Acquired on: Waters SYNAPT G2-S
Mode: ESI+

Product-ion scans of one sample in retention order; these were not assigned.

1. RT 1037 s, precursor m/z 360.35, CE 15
Tall | 268.29	360.35
Medium | 58.68	79.05	91.05	95.32	96.43	105.38	171.52	180.63	200.25	210.33	212.77	237.32	257.44	261.38	269.29	272.59	337.98
Short | 131.28	138.66	180.49

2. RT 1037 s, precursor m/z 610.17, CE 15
Tall | 221.08	266.99	281.05	355.06	356.06
Medium | 73.05	147.06	149.04	207.03	251.96	282.05	283.04	326.96	357.06	357.07	400.98	401.98	610.17
Short | 267.99	358.05	473.24	488.29

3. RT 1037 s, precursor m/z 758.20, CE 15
Tall | 221.08	281.04	341.01
Medium | 147.06	207.03	208.03	266.99	282.04	283.04	342.01	343.01	355.06	356.07	415.03	429.08	758.20
Short | 191.00	326.96	356.06	430.09	503.09	503.10

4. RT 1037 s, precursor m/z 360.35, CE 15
Tall | 360.35
Medium | 91.05	268.29	268.30	269.30	357.68
Short | 65.08	84.08	87.91	119.09	127.36	164.94	182.96	188.98	204.17	213.08	226.12	268.90	269.29	270.92	314.94	328.95

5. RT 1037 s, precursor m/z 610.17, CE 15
Tall | 281.04	355.06	356.06
Medium | 73.04	109.10	221.08	266.99	267.99	282.04	356.05	357.06
Short | 73.05	265.01	267.99	268.99	283.04	326.96	400.97	402.97	415.02

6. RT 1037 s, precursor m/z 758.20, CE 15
Tall | 281.04	341.01
Medium | 147.06	207.02	207.03	221.08	282.05	326.95	342.01	343.01	355.06	415.02	416.03	429.08	430.08	503.10	758.20
Short | 267.99	324.98	325.98	504.09	506.10

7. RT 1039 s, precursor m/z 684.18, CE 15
Tall | 207.03	281.04	341.01	429.07
Medium | 147.06	221.08	222.08	266.99	267.99	324.98	342.01	343.01	355.06	356.06	400.97	430.08	431.08	684.19
Short | 73.05	208.03	343.00	432.08

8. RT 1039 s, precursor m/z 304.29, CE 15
Tall | 91.05	212.23	212.23	304.28	304.30
Medium | 56.21	88.59	90.83	116.00	121.70	139.95	142.30	168.84	170.74	185.13	194.36	201.77	216.06	219.01	228.58	252.94	273.49

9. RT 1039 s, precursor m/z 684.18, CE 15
Tall | 207.03	221.08	266.99	341.01	342.01	355.06	429.08	430.08	684.19
Medium | 73.05	147.06	208.03	222.08	223.06	267.99	281.05	282.05	343.01	356.06	357.06	400.98	431.08

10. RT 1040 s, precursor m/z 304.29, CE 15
Tall | 212.23	304.29
Medium | 79.05	83.44	91.05	91.06	92.06	102.65	126.10	177.58	192.00	212.23	213.23	213.23	236.94	241.89	250.52	289.14	304.31

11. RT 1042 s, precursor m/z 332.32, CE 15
Tall | 240.26	332.32
Medium | 91.05	138.95	241.27
Short | 128.74	137.93	141.84	162.98	186.72	209.95	220.01	228.92	242.27	261.04	261.05	261.06	285.11	286.97	289.40	290.11	318.56

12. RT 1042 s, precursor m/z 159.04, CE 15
Tall | 86.99	115.02	117.00	149.24
Medium | 109.77	116.20

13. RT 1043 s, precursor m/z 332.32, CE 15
Tall | 240.26	332.32
Medium | 91.05	241.26
Short | 92.06	138.95	156.96	159.04	162.98	219.01	241.27	258.28	261.05

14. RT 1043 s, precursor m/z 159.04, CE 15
Tall | 62.99	78.98	80.06	87.02	111.02	117.00	131.01	159.04	159.09

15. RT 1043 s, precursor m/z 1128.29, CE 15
Tall | 207.03	221.08	281.04	341.01	355.06	429.08	430.08	1128.29
Medium | 222.08	260.81	266.99	282.04	282.05	342.01	343.01	356.06	357.06	400.97	417.02	431.08	504.10
Short | 295.09

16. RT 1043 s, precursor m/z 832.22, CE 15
Tall | 221.08	266.99	281.05	355.06
Medium | 147.06	207.03	222.08	282.04	283.04	334.85	341.01	343.01	356.06	356.07	357.06	400.97	416.03	429.08	832.20	832.23
Short | 77.42	326.96

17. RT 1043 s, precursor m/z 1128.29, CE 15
Tall | 221.08	281.04	341.01	355.06	429.08	1128.29
Medium | 147.06	207.03	222.08	266.99	282.05	295.10	342.01	356.06	357.06	430.08	431.08	503.10
Short | 283.05	357.07	415.03	415.03

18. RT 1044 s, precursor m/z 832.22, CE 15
Tall | 221.08	266.99	281.05	355.06	356.06	832.22
Medium | 147.06	207.02	207.03	222.08	231.13	234.32	282.05	283.04	326.96	341.01	357.05	357.06	400.98	415.03	503.09	832.24

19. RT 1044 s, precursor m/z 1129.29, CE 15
Tall | 221.08	281.05	341.01	355.06	429.08	1129.29
Medium | 73.05	147.06	207.03	266.99	282.04	342.01	356.06	357.06	415.03	416.03	430.08	431.07	503.10
Short | 283.04	295.09	343.01

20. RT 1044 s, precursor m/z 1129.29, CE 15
Tall | 221.08	281.04	281.05	341.01	355.06	356.06	429.08	430.08	431.08	1129.28
Medium | 73.05	147.06	207.03	208.03	222.08	266.99	282.04	283.04	342.01	357.06	504.10	1129.30

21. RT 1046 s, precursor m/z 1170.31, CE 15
Tall | 57.08	100.39	166.33	259.80	380.36	453.65	508.37	523.04	752.45	781.77	875.05	980.25	1014.91	1055.28	1056.26	1129.27	1130.30	1132.27	1133.29	1166.09	1170.29	1170.34

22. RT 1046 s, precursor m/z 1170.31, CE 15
Tall | 321.93	412.26	429.74	513.83	603.49	611.36	659.85	687.51	704.94	711.32	750.85	806.76	810.83	812.57	815.02	819.70	856.57	859.77	922.74	927.76	1045.93	1170.31

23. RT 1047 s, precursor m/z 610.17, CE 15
Tall | 266.99	355.06
Medium | 73.05	147.06	221.08	222.08	267.99	281.04	281.05	282.04	356.06	357.06	400.98	401.97
Short | 65.01	222.10	242.51	250.96	355.53	402.97	550.83	610.17

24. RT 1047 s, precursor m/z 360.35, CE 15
Tall | 268.29	360.35
Medium | 50.52	91.05	115.76	295.86
Short | 92.06	104.62	110.73	133.87	139.59	152.95	164.86	238.56	254.45	259.10	268.78	270.30	304.82	340.74	348.59	360.19

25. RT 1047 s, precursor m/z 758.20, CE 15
Tall | 281.04	341.01
Medium | 73.05	147.06	207.03	221.08	266.99	282.05	326.96	355.06	415.02	429.08	503.10	758.20
Short | 267.00	283.04	342.01	343.01	430.08	431.08	504.09	504.10

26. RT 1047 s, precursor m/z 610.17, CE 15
Tall | 221.08	266.99	281.05	355.06	356.06
Medium | 73.05	147.06	222.08	265.02	267.99	294.33	326.96	327.96	356.07	357.06	400.98	542.45	610.18
Short | 282.04	283.05	368.73	610.16

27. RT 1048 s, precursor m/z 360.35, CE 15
Tall | 360.35
Medium | 91.06	238.81	268.29	269.29	286.30	360.36
Short | 132.18	140.31	177.06	265.24	270.30

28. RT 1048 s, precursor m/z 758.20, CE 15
Tall | 281.04	341.01
Medium | 73.05	129.27	147.06	207.03	221.08	222.08	266.99	282.04	283.04	326.96	341.00	342.01	343.01	355.06	356.06	415.03	429.08	503.10	758.20
Short | 504.10

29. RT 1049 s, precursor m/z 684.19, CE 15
Tall | 221.08	341.01	429.08	430.08
Medium | 73.05	147.06	149.06	207.03	222.08	266.99	281.04	324.98	342.01	343.01	355.06	356.06	430.09	431.08	684.18
Short | 207.02	403.67	467.55

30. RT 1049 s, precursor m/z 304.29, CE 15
Tall | 91.05	213.24	304.29
Medium | 56.22	65.99	78.58	92.05	103.02	151.14	156.95	206.77	210.44	211.73	212.23	212.29	235.71	246.21	248.12	250.97	269.46	297.08

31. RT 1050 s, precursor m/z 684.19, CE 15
Tall | 341.01	342.01	429.08	430.08	684.18
Medium | 147.06	207.03	208.03	221.08	266.99	281.04	281.05	282.05	324.98	325.98	343.01	344.01	355.06	355.06	356.06	357.05	642.30

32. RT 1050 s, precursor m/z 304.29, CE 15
Tall | 124.53	212.23	304.29
Medium | 54.10	66.97	67.05	138.95	156.96	162.97	176.97	198.36	210.71	237.02	262.06	264.08	265.02	266.01

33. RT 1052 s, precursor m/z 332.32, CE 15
Tall | 240.26	332.32
Medium | 91.05	118.31
Short | 57.96	68.73	77.11	87.64	113.95	131.22	138.95	148.62	176.96	188.23	232.99	240.73	241.27	248.05	261.06	272.01	287.35	315.51

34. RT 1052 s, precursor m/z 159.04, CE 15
Tall | 103.02	111.02
Medium | 106.40	117.00	123.59	157.21	159.06

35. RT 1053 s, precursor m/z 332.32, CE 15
Tall | 240.26	332.32
Medium | 91.05
Short | 122.95	138.95	188.90	194.97	202.98	237.02	241.26	241.27	261.05

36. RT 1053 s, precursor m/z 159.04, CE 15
Tall | 57.50	61.39	103.02	131.01

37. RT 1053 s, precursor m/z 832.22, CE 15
Tall | 281.04	355.06
Medium | 103.25	207.03	208.03	221.08	267.00	282.05	326.96	341.01	356.06	356.06	357.06	429.08	491.35	555.10	556.92	581.97	784.41	832.20	832.22
Short | 121.29

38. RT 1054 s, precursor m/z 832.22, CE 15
Tall | 281.05	355.06
Medium | 147.06	207.03	221.08	222.08	266.99	281.04	282.04	282.05	283.04	295.10	326.96	341.01	342.01	356.07	357.06	415.03	832.22
Short | 152.02	221.08	400.97

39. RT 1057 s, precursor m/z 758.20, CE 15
Tall | 221.08	281.05	341.01
Medium | 73.05	147.06	207.03	266.99	282.04	283.04	326.96	342.01	355.06	356.06	415.03	429.08	503.10	505.10	758.20
Short | 101.83	149.06	208.03	416.03

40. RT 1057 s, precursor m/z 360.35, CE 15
Tall | 91.05	268.29	360.36
Medium | 126.10	170.24	279.50	323.90	360.35
Short | 54.64	91.18	119.08	123.13	196.95	232.20	234.54	291.94	300.84	313.81	341.83

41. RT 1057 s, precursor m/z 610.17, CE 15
Tall | 221.08	266.99	355.06
Medium | 147.06	207.03	222.08	268.99	281.04	282.04	283.04	356.06	357.06	400.98	610.16
Short | 73.05	148.06	151.04	265.01	326.96	329.96	372.62	401.98

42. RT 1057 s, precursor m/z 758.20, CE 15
Tall | 147.06	281.04	341.01	342.01	429.08	758.21
Medium | 73.05	149.04	207.03	221.08	266.99	282.05	283.04	326.96	327.96	343.01	355.06	415.03	416.03	503.09	504.09	758.19

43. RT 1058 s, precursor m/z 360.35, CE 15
Tall | 360.36
Medium | 91.05	268.29
Short | 78.15	92.05	124.08	159.05	166.12	182.99	220.97	269.30	270.30	271.30	320.16	341.01	343.19	358.53

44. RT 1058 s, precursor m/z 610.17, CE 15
Tall | 266.99	281.04	355.06
Medium | 73.04	147.06	221.08	221.08	222.08	267.00	267.99	268.98	282.04	286.17	356.06	357.06	400.97	400.98	415.02
Short | 267.99	402.98	482.11	610.18

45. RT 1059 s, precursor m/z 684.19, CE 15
Tall | 341.01	355.06	429.08
Medium | 73.05	102.56	147.06	207.03	221.08	266.99	281.04	324.98	342.01	343.01	400.98	429.09	430.08	684.18
Short | 221.07	222.08	223.40	356.06	431.08

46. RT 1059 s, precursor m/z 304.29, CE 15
Tall | 91.05	212.23	304.29
Medium | 92.06	110.97	124.23	138.95	162.85	190.44	193.37	209.02	210.52	213.23	236.34	263.60	304.30	304.31
Short | 103.20	134.31	173.06	214.72	291.83

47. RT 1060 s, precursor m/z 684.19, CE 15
Tall | 207.03	221.08	341.01	429.08
Medium | 147.06	149.04	208.03	266.99	267.00	281.04	324.97	342.01	343.00	343.01	355.06	356.06	357.06	400.98	430.07	430.09	684.18
Short | 147.07

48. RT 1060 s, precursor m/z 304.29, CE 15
Tall | 91.05	304.29
Medium | 92.06	92.13	121.23	135.00	157.83	179.25	212.23	212.24	212.64	213.24	232.64	244.05	279.39
Short | 109.14	133.81	156.96

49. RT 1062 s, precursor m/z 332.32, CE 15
Tall | 240.26	332.32
Medium | 91.05	138.95
Short | 51.71	74.41	122.95	129.47	133.35	139.18	153.41	156.96	159.04	197.35	202.98	226.57	241.26	241.27	261.06	262.06	287.85	298.69

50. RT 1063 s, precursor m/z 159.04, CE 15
Tall | 73.87	77.04	108.30

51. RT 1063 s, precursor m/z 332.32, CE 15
Tall | 240.26	332.32
Medium | 91.05	138.95	219.01	241.27
Short | 162.98	164.97	190.98	201.00	220.99	261.06

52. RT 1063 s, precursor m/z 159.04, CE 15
Tall | 62.99	74.20	94.77	98.72	111.44	117.00
Medium | 85.01	101.00	131.01	159.05

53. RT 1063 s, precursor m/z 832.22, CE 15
Tall | 221.08	267.00	281.04	355.06	356.06	832.22
Medium | 73.04	147.06	148.04	221.08	266.99	282.04	341.01	357.06	358.01	365.73	400.98	417.02	492.59	624.08	809.08	832.23

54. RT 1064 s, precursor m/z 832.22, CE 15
Tall | 221.08	281.04	355.06
Medium | 73.04	147.06	207.03	266.99	267.99	326.96	341.01	342.01	356.05	356.06	416.03	526.63	832.22
Short | 222.08	343.01	415.02	637.73	756.39	832.23

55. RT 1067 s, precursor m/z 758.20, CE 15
Tall | 147.06	281.04	341.01
Medium | 73.05	149.06	221.08	221.08	222.08	267.00	282.05	324.97	326.96	355.06	415.03	416.03	429.08	503.10	758.20
Short | 63.24	356.06	504.09	576.36

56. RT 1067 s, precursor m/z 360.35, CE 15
Tall | 268.29	360.35
Medium | 60.54	91.05	269.29	346.97
Short | 57.09	78.58	139.36	176.96	202.09	202.54	204.85	207.41	221.58	238.11	250.89	269.12	310.64	326.98	330.96	360.19

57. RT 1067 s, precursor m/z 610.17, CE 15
Tall | 221.08	266.99	281.04	355.06	356.06
Medium | 73.05	147.06	268.00	282.04	357.06	400.98	610.17
Short | 148.07	222.08	223.07	283.04	285.01	326.95	326.96	357.07	417.02	426.06

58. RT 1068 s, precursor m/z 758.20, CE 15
Tall | 281.04	341.01
Medium | 147.06	207.03	221.08	222.08	282.04	283.05	342.01	355.07	415.03	429.08	431.08	503.09	504.10	505.10	758.20
Short | 283.04	326.96	343.00	356.06	504.11

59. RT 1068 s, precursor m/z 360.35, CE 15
Tall | 91.05	268.29	360.35	360.36
Medium | 91.48	165.13	188.86	269.30	300.53	301.28
Short | 65.04	92.06	98.93	103.85	163.07	172.11	186.60	230.25	307.68	338.00	360.53

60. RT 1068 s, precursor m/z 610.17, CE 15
Tall | 221.08	266.99	281.05	355.06
Medium | 147.06	222.08	223.08	267.99	282.05	285.01	356.06	357.07	400.97	610.17
Short | 73.04	149.04	149.05	265.01	326.96	357.06	385.94	584.98
